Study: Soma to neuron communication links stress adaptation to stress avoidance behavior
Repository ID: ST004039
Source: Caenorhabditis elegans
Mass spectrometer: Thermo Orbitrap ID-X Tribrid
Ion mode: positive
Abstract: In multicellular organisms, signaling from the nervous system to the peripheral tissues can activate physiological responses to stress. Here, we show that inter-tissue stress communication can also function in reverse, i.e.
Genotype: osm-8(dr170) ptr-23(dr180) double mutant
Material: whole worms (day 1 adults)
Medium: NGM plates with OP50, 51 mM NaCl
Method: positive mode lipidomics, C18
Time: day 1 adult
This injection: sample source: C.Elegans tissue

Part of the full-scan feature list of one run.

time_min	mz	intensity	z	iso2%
10.41	846.5400	2.4e5	1	-
10.41	1006.7664	1.8e5	1	-
10.43	819.5739	2.9e5	2	-
10.43	809.6279	2.4e5	-	-
10.43	831.0685	2.1e5	-	-
10.43	895.6894	1.9e5	1	-
10.43	503.8871	1.9e5	2	-
10.43	925.6996	1.7e5	1	-
10.43	912.5691	1.5e5	1	-
10.43	858.5993	1.5e5	1	-
10.46	740.5226	1.0e6	1	-
10.46	851.6346	4.5e5	1	-
10.48	706.5382	1.1e6	1	10
10.48	746.6508	3.5e5	1	-
10.48	1484.0688	3.5e5	1	37
10.51	730.5380	4.0e5	1	-
10.51	810.5277	1.5e5	-	-
10.53	768.5541	5.8e5	1	-
10.53	1446.0525	2.6e5	1	-
10.53	805.5724	2.0e5	-	-
10.53	463.4124	2.0e5	-	-
10.56	790.5381	6.6e5	1	-
10.56	755.5392	5.9e5	-	-
10.56	791.6099	3.5e5	1	-
10.56	857.6751	2.4e5	1	-
10.56	732.5193	1.7e5	1	-
10.56	1166.8440	1.6e5	2	-
10.58	1464.1001	8.5e5	1	39
10.58	797.5787	4.2e5	-	-
10.58	782.0604	2.5e5	-	-
10.61	770.6151	1.1e6	1	-
10.61	770.5089	3.5e5	1	-
10.61	732.5965	3.2e5	1	-
10.61	732.5888	2.3e5	1	-
10.61	871.6891	1.7e5	-	-
10.63	770.6058	6.3e5	1	-
10.63	1470.1934	4.5e5	1	39
10.63	852.6215	3.8e5	1	-
10.63	904.5901	2.9e5	1	-
10.66	737.6406	1.1e6	-	-
10.66	760.6283	8.5e5	1	9
10.66	790.6068	6.7e5	-	-
10.71	1484.0692	2.7e5	1	-
10.74	756.5550	4.4e5	1	-
10.74	739.5978	3.5e5	1	-
10.74	448.2906	2.9e5	1	-
10.74	350.2174	2.7e5	-	-
10.74	736.4888	2.3e5	-	-
10.74	408.2592	2.2e5	-	-
10.74	413.2662	2.1e5	-	-
10.74	664.4912	1.7e5	-	-
10.74	464.2854	1.6e5	-	-
10.76	1472.0699	3.7e5	1	46
10.76	769.5578	1.5e5	-	-
10.79	1490.1160	3.7e5	1	53
10.79	762.5045	2.3e5	1	-
10.79	1460.0695	1.7e5	1	-
10.81	816.6226	1.6e6	1	15
10.81	1498.0853	4.4e5	1	-
10.84	856.5823	6.5e5	1	19
10.84	1492.0385	2.2e5	1	54
10.86	892.6535	7.6e5	1	13
10.89	792.5923	4.3e5	1	-
10.89	854.6378	3.9e5	1	-
10.91	774.5043	7.1e5	1	13
10.91	818.5670	4.0e5	-	-
10.91	434.2385	1.6e5	-	-
10.94	728.5227	1.2e6	1	-
10.94	436.3422	4.6e5	-	-
10.94	804.5515	4.0e5	1	-
10.94	840.6225	3.7e5	1	-
10.94	1006.7666	3.1e5	1	-
10.94	290.1598	2.9e5	-	-
10.94	641.3028	1.9e5	-	-
10.94	378.2487	1.5e5	-	-
10.96	654.5095	6.7e5	1	-
10.96	751.6195	6.1e5	1	-
10.96	644.4924	2.8e5	1	-
10.99	756.5539	8.3e5	1	-
10.99	631.4965	5.6e5	1	-
10.99	673.5428	4.4e5	1	-
10.99	687.5592	2.1e5	1	-
10.99	690.5063	1.7e5	-	-
10.99	846.5397	1.6e5	-	-
11.01	825.5749	3.3e5	2	-
11.01	1406.0146	1.5e5	-	-
11.04	820.6252	5.2e5	-	-
11.04	832.0765	3.2e5	-	-
11.04	820.5188	2.1e5	1	-
11.06	718.5375	2.8e5	1	-
11.06	937.6982	2.1e5	1	-
11.09	820.6360	1.0e6	1	-
11.09	820.5448	8.5e5	1	-
11.09	820.6505	4.0e5	1	-
11.09	907.6896	2.7e5	1	-
11.09	921.7041	1.9e5	1	-
11.09	820.6642	1.8e5	-	-
11.09	1241.3641	1.7e5	2	-
11.12	858.5383	2.0e5	1	-
11.17	664.4915	7.2e5	1	-
11.19	793.5721	1.8e5	-	-
11.22	854.6378	1.6e6	1	17
11.22	780.5513	1.0e6	1	-
11.22	796.5360	3.2e5	1	-
11.22	744.5543	3.1e5	1	-
11.22	522.5972	2.2e5	1	-
11.22	607.3913	1.5e5	1	-
11.24	816.6222	8.2e5	1	13
11.24	748.5281	3.2e5	1	-
11.24	758.5239	1.7e5	1	-
11.27	1486.0841	3.7e5	1	59
11.27	774.5037	1.9e5	1	-
11.27	1478.1154	1.9e5	1	-
11.29	717.5906	1.4e6	1	12
11.29	1442.0225	3.1e5	1	39
11.29	1480.0370	1.5e5	1	68
11.32	778.5380	8.3e5	1	-
11.34	1474.0841	1.1e6	1	46
11.34	784.5364	7.0e5	1	-
11.34	784.6224	5.6e5	1	-
11.34	784.5230	3.7e5	1	-
11.34	1498.0823	2.4e5	1	-
11.34	784.5095	1.6e5	-	-
11.37	1436.0689	3.3e5	1	41
11.37	796.0781	2.6e5	-	-
11.37	785.5502	2.3e5	-	-
11.37	871.6894	2.1e5	1	-
11.37	885.7065	1.5e5	1	-
11.39	1492.1315	1.0e6	1	41
11.39	822.5408	1.9e5	1	-
11.39	776.5685	1.6e5	2	-
11.42	768.5512	1.5e6	1	-
11.42	680.5244	5.8e5	1	12
11.42	746.5246	1.9e5	1	-
11.44	804.6222	7.4e5	1	15
11.44	794.5694	6.3e5	1	-
11.44	836.6069	2.5e5	1	-
11.47	712.4881	2.1e5	-	-
11.47	844.5819	1.6e5	-	-
11.49	828.5505	1.6e5	-	-
11.49	864.6228	1.6e5	-	-
11.52	1448.0690	2.8e5	1	38
11.52	792.5523	2.0e5	-	-
11.55	758.6050	4.5e5	1	-
11.55	793.5555	1.7e5	-	-
11.57	1486.0844	6.6e5	1	54
11.57	759.5269	3.8e5	-	-
11.57	1148.8429	2.1e5	2	-
11.60	770.0609	4.7e5	1	-
11.60	845.6740	2.8e5	1	-
11.60	859.6903	1.8e5	1	-
11.60	796.5259	1.7e5	1	-
11.60	781.0520	1.6e5	-	-
11.62	1498.0840	3.7e5	1	-
11.62	862.5552	1.5e5	1	-
11.65	778.5728	1.6e5	1	-
11.67	751.6193	5.6e5	1	-
11.67	750.5433	1.8e5	1	-
11.70	436.3421	5.0e5	1	-
11.70	744.5544	3.9e5	1	-
11.70	782.5701	3.8e5	1	-
11.70	350.2174	3.1e5	-	-
11.70	390.2487	3.0e5	1	-
11.70	404.2642	2.8e5	1	-
11.70	448.2905	2.6e5	1	-
11.70	408.2591	2.5e5	-	-
11.70	334.2224	2.5e5	-	-
11.70	392.2643	2.0e5	-	-
11.70	413.2661	2.0e5	1	-
11.70	788.5198	2.0e5	-	-
11.70	348.2381	1.8e5	-	-
11.70	434.2748	1.6e5	-	-
11.70	352.2329	1.6e5	-	-
11.72	690.5070	8.5e5	1	9
11.72	720.5540	6.0e5	1	-
11.72	644.6190	4.7e5	1	-
11.72	621.5430	3.0e5	-	-
11.72	628.5512	2.1e5	-	-
11.72	604.4936	1.7e5	-	-
11.72	796.5462	1.6e5	-	-
11.75	469.4979	1.9e6	1	7
11.75	818.5667	1.1e6	1	-
11.75	854.6379	8.9e5	1	14
11.75	433.4767	8.6e5	1	-
11.75	616.5876	8.5e5	1	-
11.75	599.5611	6.6e5	1	-
11.75	671.5935	5.0e5	1	-
11.75	892.6532	2.1e5	1	-
11.75	451.4873	1.6e5	-	-
11.75	642.6032	1.5e5	-	-
11.77	770.5692	1.3e6	1	-
11.77	635.5221	5.4e5	1	-
11.77	547.3994	3.6e5	1	-
11.77	856.5821	2.7e5	1	-
11.77	1409.1181	2.6e5	1	-
11.80	630.5668	1.7e6	1	9
11.80	1366.1462	1.2e6	1	35
11.80	732.5543	5.8e5	1	-
11.80	441.4666	5.7e5	1	-
11.80	656.5822	4.1e5	1	-
11.80	700.6451	3.8e5	1	-
11.80	1388.1281	3.7e5	1	49
11.80	753.5547	2.9e5	1	-
11.80	1421.1171	2.4e5	1	49
11.82	753.6579	9.8e5	1	-
11.82	405.4454	2.7e5	-	-
11.82	791.5687	2.0e5	1	-
11.82	870.7292	1.8e5	1	-
11.85	866.6378	4.8e5	1	-
11.85	1499.1754	3.4e5	-	-
11.85	840.7180	3.1e5	1	-
11.85	854.7332	2.0e5	1	-
11.87	830.5669	7.1e5	1	-
11.87	753.6705	4.2e5	-	-
11.87	751.6012	3.8e5	-	-
11.87	764.6040	3.5e5	2	-
11.87	792.0903	1.6e5	2	-
11.90	680.5248	6.5e5	1	-
11.95	842.6378	3.7e5	1	-
11.95	1469.1290	2.6e5	1	35
11.95	630.5093	2.0e5	1	-
11.98	728.5225	1.8e6	1	12
11.98	582.4727	2.4e5	1	-
12.00	868.6534	1.7e6	1	17
12.00	810.5503	4.2e5	1	-
12.00	738.5046	2.0e5	1	-
12.00	1432.0372	1.8e5	1	-
12.03	1488.0996	3.9e5	1	49
12.05	1458.0533	3.2e5	1	36
12.05	1420.0380	1.7e5	1	-
12.05	779.6272	1.6e5	1	-
12.08	844.5820	1.2e6	1	18
12.08	880.6532	1.1e6	1	23
12.08	764.5199	4.1e5	1	-
12.08	822.5490	2.0e5	1	-
12.10	1484.0686	4.3e5	1	48
12.10	1446.0530	2.9e5	1	41
12.13	1476.1002	3.6e5	1	46
12.13	780.5899	3.3e5	1	-
12.15	756.5506	4.0e5	1	-
12.15	792.6223	2.8e5	1	-
12.15	524.5037	1.6e5	-	-
12.18	766.5385	4.2e5	1	-
12.18	731.6061	2.8e5	1	-
12.20	364.2330	3.6e5	-	-
12.20	782.5690	3.0e5	-	-
12.20	334.2225	3.0e5	1	-
12.20	306.1911	2.4e5	-	-
12.20	392.2644	2.4e5	-	-
12.20	352.2330	2.1e5	-	-
12.20	818.5675	2.0e5	-	-
12.20	348.2381	1.9e5	-	-
12.20	374.2537	1.9e5	-	-
12.20	330.2275	1.7e5	-	-
12.20	1134.8139	1.6e5	1	-
12.20	478.3009	1.6e5	-	-
12.20	418.2799	1.5e5	-	-
12.23	436.3421	6.5e5	1	-
12.23	346.2224	4.4e5	-	-
12.23	406.2435	4.2e5	1	-
12.23	390.2487	3.4e5	1	-
12.23	404.2642	3.3e5	1	-
12.23	420.2592	3.3e5	-	-
12.23	448.2905	3.1e5	1	-
12.23	408.2592	3.0e5	-	-
12.23	350.2173	3.0e5	-	-
12.23	413.2662	2.7e5	1	-
12.23	360.2381	2.4e5	-	-
12.23	464.2854	2.3e5	1	-
12.23	388.2694	2.1e5	-	-
12.23	462.3062	1.5e5	-	-
12.25	768.5515	7.5e5	1	-
12.25	804.6226	4.9e5	1	-
12.25	466.4618	2.2e5	-	-
12.28	738.5041	2.4e5	-	-
12.28	1492.1276	1.8e5	1	-
12.28	1462.0842	1.8e5	1	-
12.31	834.6007	7.8e5	1	-
12.31	1432.0381	1.8e5	1	-
12.33	1476.1004	3.8e5	1	50
12.33	889.7006	1.7e5	-	-
12.36	773.5412	7.0e5	1	-
12.36	783.5760	6.4e5	2	-
12.36	1169.3644	3.8e5	2	-
12.36	810.5423	2.4e5	1	32
12.36	873.7063	2.3e5	1	-
12.36	795.0668	2.0e5	-	-
12.38	772.5385	1.3e6	1	9
12.38	772.6314	1.1e6	1	-
12.38	773.6249	6.3e5	-	-
12.38	772.6444	5.1e5	-	-
12.38	859.6890	4.5e5	1	13
12.38	772.5244	3.3e5	1	-
12.38	772.5114	2.1e5	1	-
12.41	405.4454	1.8e5	-	-
12.41	785.0811	1.6e5	-	-
12.43	483.4771	1.2e6	1	-
12.43	658.5988	4.0e5	1	-
12.43	635.5222	1.8e5	1	-
12.43	613.5405	1.6e5	1	-
12.48	736.5279	1.1e6	1	9
12.48	656.5250	7.9e5	1	10
12.48	796.5847	5.4e5	-	-
12.48	786.6440	4.8e5	1	-
12.48	678.5074	2.4e5	1	-
12.48	776.5187	1.8e5	-	-
12.48	768.5894	1.5e5	-	-
12.51	792.5534	8.2e5	1	-
12.51	808.5844	4.1e5	1	-
12.51	396.4199	3.1e5	-	-
12.56	842.6369	1.9e5	1	-
12.56	1042.5920	1.8e5	1	-
12.58	1000.5635	3.9e5	1	37
12.58	1028.5944	2.4e5	1	33
12.58	759.5737	1.9e5	-	-
12.58	853.6429	1.6e5	-	-
12.61	734.5694	1.7e6	1	10
12.61	806.6054	1.6e6	1	14
12.61	711.5664	6.5e5	1	-
12.61	788.5196	6.2e5	1	-
12.63	618.5092	5.3e5	1	-
12.63	759.6343	4.7e5	1	-
12.63	731.6060	3.3e5	1	-
12.63	497.5293	2.5e5	1	-
12.63	461.5080	2.1e5	1	-
12.63	781.6160	1.9e5	1	-
12.63	1041.5901	1.8e5	-	-
12.63	776.6606	1.5e5	-	-
12.69	822.6401	2.7e5	-	-
12.71	844.5820	1.9e6	1	14
12.71	880.6534	1.6e6	1	18
12.71	316.2118	2.1e5	-	-
12.76	704.5224	1.8e6	1	-
12.76	763.6323	2.7e5	1	-
12.76	790.5357	2.5e5	1	-
12.79	290.1962	2.0e5	-	-
12.84	816.6221	3.2e5	1	-
12.84	848.6156	2.4e5	1	-
12.84	833.6032	1.5e5	1	-
12.86	832.5822	4.6e5	1	-
12.86	404.2642	3.4e5	1	-
12.86	868.6533	3.4e5	1	-
12.86	724.5273	2.6e5	1	-
12.89	752.5198	4.2e5	1	-
12.89	1460.0687	3.8e5	1	37
12.89	420.2591	3.8e5	1	-
12.89	388.2331	2.1e5	-	-
12.89	418.2799	1.9e5	-	-
12.89	1422.0530	1.7e5	1	-
12.89	372.2381	1.6e5	-	-
12.89	478.3890	1.6e5	1	-
12.89	466.3010	1.5e5	-	-
12.91	497.5292	6.8e5	1	-
12.91	646.5981	6.4e5	1	-
12.91	651.5535	4.4e5	1	-
12.91	350.2173	3.9e5	-	-
12.91	334.2224	3.1e5	1	-
12.91	629.5715	2.9e5	1	-
12.91	413.2661	2.9e5	-	-
12.91	674.6294	2.8e5	-	-
12.91	392.2643	2.8e5	1	-
12.91	302.1962	2.7e5	-	-
12.91	464.2853	2.7e5	1	-
12.91	461.5081	2.6e5	-	-
12.91	352.2330	2.5e5	-	-
12.91	418.2435	2.3e5	1	-
12.91	434.2747	2.2e5	-	-
12.91	348.2017	2.1e5	-	-
12.91	770.6052	2.1e5	1	-
12.91	344.2068	2.1e5	-	-
12.91	288.1805	1.9e5	-	-
12.91	404.2278	1.8e5	-	-
12.91	406.2798	1.5e5	-	-
12.94	436.3421	7.9e5	1	-
12.94	406.2435	4.6e5	1	-
12.94	364.2330	4.4e5	1	-
12.94	390.2486	4.0e5	1	-
12.94	408.2591	3.8e5	1	-
12.94	380.2279	3.3e5	-	-
12.94	306.1911	2.9e5	-	-
12.94	348.2380	2.5e5	-	-
12.94	320.2068	2.4e5	-	-
12.94	388.2694	2.3e5	-	-
12.94	402.2486	2.3e5	1	-
12.94	1034.7973	2.3e5	1	-
12.94	446.2747	1.9e5	-	-
12.94	422.2748	1.9e5	-	-
12.94	300.1805	1.9e5	-	-
12.94	462.2697	1.9e5	-	-
12.94	478.3009	1.9e5	-	-
12.94	450.3061	1.8e5	-	-
12.94	360.2018	1.8e5	-	-
12.94	460.2905	1.7e5	-	-
12.94	330.1911	1.6e5	-	-
12.94	318.2275	1.6e5	-	-
12.97	792.5900	1.8e6	1	-
12.97	738.5431	5.0e5	1	-
12.97	448.2904	3.4e5	-	-
12.97	762.5440	2.8e5	1	-
12.97	332.2068	2.6e5	-	-
